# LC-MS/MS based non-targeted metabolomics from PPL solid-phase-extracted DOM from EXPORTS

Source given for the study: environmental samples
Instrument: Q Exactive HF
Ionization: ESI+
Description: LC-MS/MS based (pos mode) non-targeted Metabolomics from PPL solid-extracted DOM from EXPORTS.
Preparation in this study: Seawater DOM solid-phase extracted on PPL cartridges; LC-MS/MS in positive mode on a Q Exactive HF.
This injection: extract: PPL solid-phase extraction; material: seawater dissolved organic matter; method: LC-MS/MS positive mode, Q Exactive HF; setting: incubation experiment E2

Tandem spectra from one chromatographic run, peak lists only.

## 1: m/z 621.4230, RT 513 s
[74.097,100]
[147.186,11]
[183.162,52]
[185.159,12]
[621.422,3]

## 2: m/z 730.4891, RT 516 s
[74.097,100]
[147.186,15]
[183.162,85]
[185.160,15]
[292.230,5]
[294.226,3]
[303.310,4]
[403.292,4]

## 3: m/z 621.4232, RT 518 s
[74.097,100]
[147.186,10]
[183.162,50]
[185.160,11]
[216.864,16]
[303.315,4]
[621.415,5]

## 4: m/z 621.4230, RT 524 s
[69.982,3]
[74.097,100]
[147.186,10]
[183.163,65]
[185.160,17]
[194.833,3]
[219.773,3]
[219.795,11]
[247.733,3]
[621.416,6]

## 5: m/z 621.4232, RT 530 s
[74.097,100]
[147.185,11]
[183.162,58]
[185.160,13]

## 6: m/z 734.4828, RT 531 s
[65.092,5]
[65.989,5]
[66.988,5]
[74.097,100]
[101.942,6]
[108.043,5]
[147.186,9]
[183.162,42]
[185.159,42]

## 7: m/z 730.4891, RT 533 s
[74.097,100]
[147.186,12]
[183.162,89]
[185.159,21]
[223.271,5]
[292.226,3]

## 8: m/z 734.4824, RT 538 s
[74.097,100]
[147.186,6]
[183.163,44]
[185.160,49]
[208.231,4]
[303.336,8]
[536.199,5]
[596.321,5]
[640.578,5]
[696.650,5]
[696.775,5]

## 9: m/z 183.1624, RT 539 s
[56.943,3]
[57.071,13]
[72.938,5]
[74.097,100]
[81.070,5]
[95.086,3]
[113.964,18]
[131.974,8]
[159.970,5]

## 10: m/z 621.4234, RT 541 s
[74.097,100]
[147.187,11]
[183.162,52]
[185.160,14]

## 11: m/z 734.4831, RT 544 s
[68.897,5]
[74.097,100]
[75.101,7]
[120.121,5]
[134.885,6]
[147.186,11]
[183.162,57]
[184.166,6]
[185.159,56]
[193.225,5]
[221.805,12]
[391.991,6]

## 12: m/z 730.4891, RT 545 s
[74.097,100]
[147.186,14]
[183.162,79]
[185.159,16]
[292.228,5]
[294.225,4]

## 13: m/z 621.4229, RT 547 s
[74.097,100]
[147.186,9]
[183.162,52]
[185.160,13]

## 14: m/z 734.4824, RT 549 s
[74.097,100]
[97.910,6]
[147.187,13]
[183.162,49]
[185.160,55]
[186.162,6]
[219.233,17]
[228.081,6]
[438.375,5]
[440.992,5]
[612.083,6]
[635.840,6]

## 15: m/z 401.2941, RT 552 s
[74.097,100]
[147.185,4]
[183.163,14]
[218.250,7]
[303.332,3]
[343.131,8]

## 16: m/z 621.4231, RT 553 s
[74.097,100]
[147.186,11]
[183.162,49]
[185.160,11]
[220.098,7]

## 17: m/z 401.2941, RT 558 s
[57.071,3]
[74.097,100]
[183.162,14]
[343.130,12]

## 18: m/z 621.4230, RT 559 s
[74.097,100]
[147.185,10]
[183.162,47]
[185.159,11]

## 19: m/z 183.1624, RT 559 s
[56.943,4]
[57.071,14]
[72.938,5]
[74.097,100]
[81.071,3]
[95.086,5]
[98.984,3]
[105.034,18]
[109.102,5]
[113.964,23]
[118.968,5]
[131.975,9]
[137.002,4]
[141.959,3]
[155.086,4]
[155.975,3]
[159.969,6]
[168.093,4]

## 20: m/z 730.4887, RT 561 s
[74.097,100]
[147.186,13]
[183.162,81]
[185.159,14]
[292.230,3]

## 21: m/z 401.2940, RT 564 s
[57.071,4]
[69.070,4]
[74.097,100]
[80.948,8]
[89.018,3]
[95.086,3]
[121.102,4]
[147.186,5]
[183.163,14]
[305.180,3]
[343.132,31]
[401.289,6]

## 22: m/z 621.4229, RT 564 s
[74.097,100]
[147.186,10]
[183.162,50]
[185.159,11]
[303.310,3]
[303.346,4]

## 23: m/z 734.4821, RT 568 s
[74.097,100]
[76.104,4]
[147.185,11]
[160.091,4]
[183.162,48]
[185.159,43]
[218.085,17]
[294.225,6]
[514.824,5]

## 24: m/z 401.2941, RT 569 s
[57.071,4]
[74.097,100]
[80.949,7]
[147.186,3]
[183.163,14]
[343.132,24]

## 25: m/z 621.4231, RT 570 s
[74.097,100]
[147.186,11]
[183.162,48]
[185.160,11]

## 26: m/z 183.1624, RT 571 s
[56.943,4]
[57.071,12]
[72.938,4]
[74.097,100]
[81.070,3]
[95.086,5]
[97.969,3]
[105.034,9]
[113.964,13]
[118.967,6]
[118.992,4]
[131.974,5]
[141.959,3]
[155.085,4]
[168.093,5]

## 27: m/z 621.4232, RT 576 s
[74.097,100]
[147.185,7]
[183.163,52]
[185.160,13]

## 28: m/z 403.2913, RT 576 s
[57.071,5]
[74.097,100]
[82.946,5]
[107.086,3]
[147.187,4]
[183.163,8]
[185.160,5]
[217.017,11]
[217.043,6]
[234.975,4]
[280.196,3]
[303.341,4]
[343.132,11]
[345.132,4]
[375.168,17]
[398.186,8]

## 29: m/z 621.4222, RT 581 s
[74.097,100]
[147.186,8]
[183.163,46]
[185.159,8]
[621.418,16]

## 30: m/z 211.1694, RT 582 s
[55.055,25]
[57.071,29]
[67.055,16]
[69.071,37]
[71.086,38]
[81.070,29]
[83.086,27]
[85.102,15]
[95.050,11]
[95.086,100]
[97.102,25]
[109.065,10]
[109.102,65]
[123.081,69]
[123.117,21]
[127.076,17]
[137.096,17]
[141.091,19]
[153.091,16]
[165.164,24]
[169.101,16]
[211.168,51]

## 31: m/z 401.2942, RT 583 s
[57.071,5]
[74.097,100]
[80.949,12]
[147.186,4]
[183.162,11]
[218.862,10]
[343.132,36]

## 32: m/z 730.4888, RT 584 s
[74.097,100]
[106.898,3]
[147.186,17]
[183.162,90]
[185.160,19]
[218.956,8]
[650.453,3]

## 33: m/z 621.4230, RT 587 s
[74.097,100]
[147.186,9]
[183.162,48]
[185.159,12]
[621.414,8]

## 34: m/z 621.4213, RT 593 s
[74.097,100]
[147.186,8]
[183.163,40]
[185.160,12]
[303.339,5]
[621.418,45]

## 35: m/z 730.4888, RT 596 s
[74.097,100]
[147.185,14]
[183.162,97]
[185.159,18]
[219.267,3]
[292.228,6]
[294.225,3]
[401.352,3]
[605.420,4]
[650.450,7]

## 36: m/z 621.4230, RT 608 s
[57.071,3]
[74.097,100]
[147.186,7]
[183.163,50]
[185.159,13]
[218.051,12]
[303.335,4]
[621.414,4]

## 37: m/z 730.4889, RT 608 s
[57.071,3]
[74.097,100]
[147.186,11]
[183.162,74]
[185.160,12]
[210.939,3]
[217.200,10]
[217.227,10]
[227.200,9]
[292.229,4]
[303.336,5]
[395.312,3]
[399.315,3]
[605.426,4]

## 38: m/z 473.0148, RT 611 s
[57.071,50]
[74.097,59]
[80.949,24]
[96.092,21]
[226.903,20]
[290.884,25]
[316.898,53]
[328.934,24]
[331.069,25]
[333.066,28]
[409.176,100]
[412.003,25]

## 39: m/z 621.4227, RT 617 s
[74.097,100]
[147.186,9]
[183.162,48]
[185.159,11]
[218.141,10]
[303.328,3]

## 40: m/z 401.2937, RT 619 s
[55.055,4]
[57.071,5]
[74.097,100]
[80.948,8]
[147.186,4]
[183.163,10]
[303.340,5]
[343.131,29]

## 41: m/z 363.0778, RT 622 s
[57.071,11]
[80.948,6]
[89.060,8]
[105.123,5]
[119.085,6]
[163.075,5]
[207.118,9]
[212.973,18]
[221.133,8]
[235.112,14]
[235.148,6]
[236.158,13]
[249.127,17]
[264.151,21]
[303.325,14]
[319.221,5]
[348.056,8]
[363.078,100]

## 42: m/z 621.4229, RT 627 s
[74.097,100]
[147.186,11]
[183.162,52]
[185.159,12]
[561.400,3]
[621.420,6]

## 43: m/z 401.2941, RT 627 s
[57.071,4]
[74.097,100]
[80.948,4]
[150.104,4]
[183.163,15]
[343.132,11]
[343.222,5]

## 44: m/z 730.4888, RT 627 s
[74.097,100]
[147.186,13]
[183.162,90]
[185.160,18]
[217.252,6]
[292.228,6]
[401.293,3]

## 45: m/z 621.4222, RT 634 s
[74.097,100]
[147.186,9]
[183.162,56]
[185.159,15]

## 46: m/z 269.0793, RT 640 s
[69.071,3]
[123.117,3]
[142.939,100]
[185.132,3]
[269.079,47]

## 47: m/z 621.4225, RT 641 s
[74.097,100]
[147.186,11]
[183.162,57]
[185.160,14]

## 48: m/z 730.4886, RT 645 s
[74.097,100]
[147.186,14]
[183.162,92]
[185.160,21]
[217.984,7]
[292.226,4]
[403.292,3]

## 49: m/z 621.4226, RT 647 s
[74.097,100]
[147.186,10]
[183.162,47]
[185.160,12]

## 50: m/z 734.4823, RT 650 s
[74.097,100]
[147.186,13]
[183.162,41]
[184.165,3]
[185.159,47]
[217.786,5]
[294.225,4]

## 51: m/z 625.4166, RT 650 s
[74.097,100]
[75.101,4]
[147.186,9]
[183.162,26]
[185.159,40]

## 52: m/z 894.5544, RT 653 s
[74.097,91]
[147.186,17]
[183.162,100]
[185.159,32]
[217.165,5]
[217.192,6]
[292.228,9]
[294.226,8]
[303.330,4]
[401.293,18]
[403.291,26]
[405.288,5]

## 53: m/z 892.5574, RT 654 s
[74.097,64]
[147.186,11]
[183.162,100]
[185.159,17]
[292.227,11]
[401.294,31]
[403.291,20]

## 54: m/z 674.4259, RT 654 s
[57.071,4]
[74.097,100]
[147.185,9]
[183.162,55]
[185.160,10]
[217.032,18]
[303.325,5]

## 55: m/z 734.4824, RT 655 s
[74.097,100]
[147.186,13]
[183.162,48]
[185.159,46]
[216.876,7]
[294.225,4]

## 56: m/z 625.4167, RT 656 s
[74.097,100]
[75.100,4]
[147.186,9]
[171.014,5]
[183.162,28]
[184.166,4]
[185.159,40]
[217.110,10]
[303.330,4]

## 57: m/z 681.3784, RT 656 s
[57.071,3]
[74.097,100]
[75.100,6]
[132.055,29]
[134.052,16]
[183.163,6]
[185.159,3]
[205.144,5]
[241.119,3]
[243.119,4]

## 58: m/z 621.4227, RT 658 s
[74.097,100]
[147.186,12]
[183.162,58]
[185.159,15]

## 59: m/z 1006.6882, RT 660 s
[74.097,100]
[183.162,4]
[218.871,5]
[386.273,14]
[459.362,20]

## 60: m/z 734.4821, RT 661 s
[74.097,100]
[147.186,13]
[183.162,53]
[184.166,3]
[185.159,50]
[217.095,7]
[294.226,5]
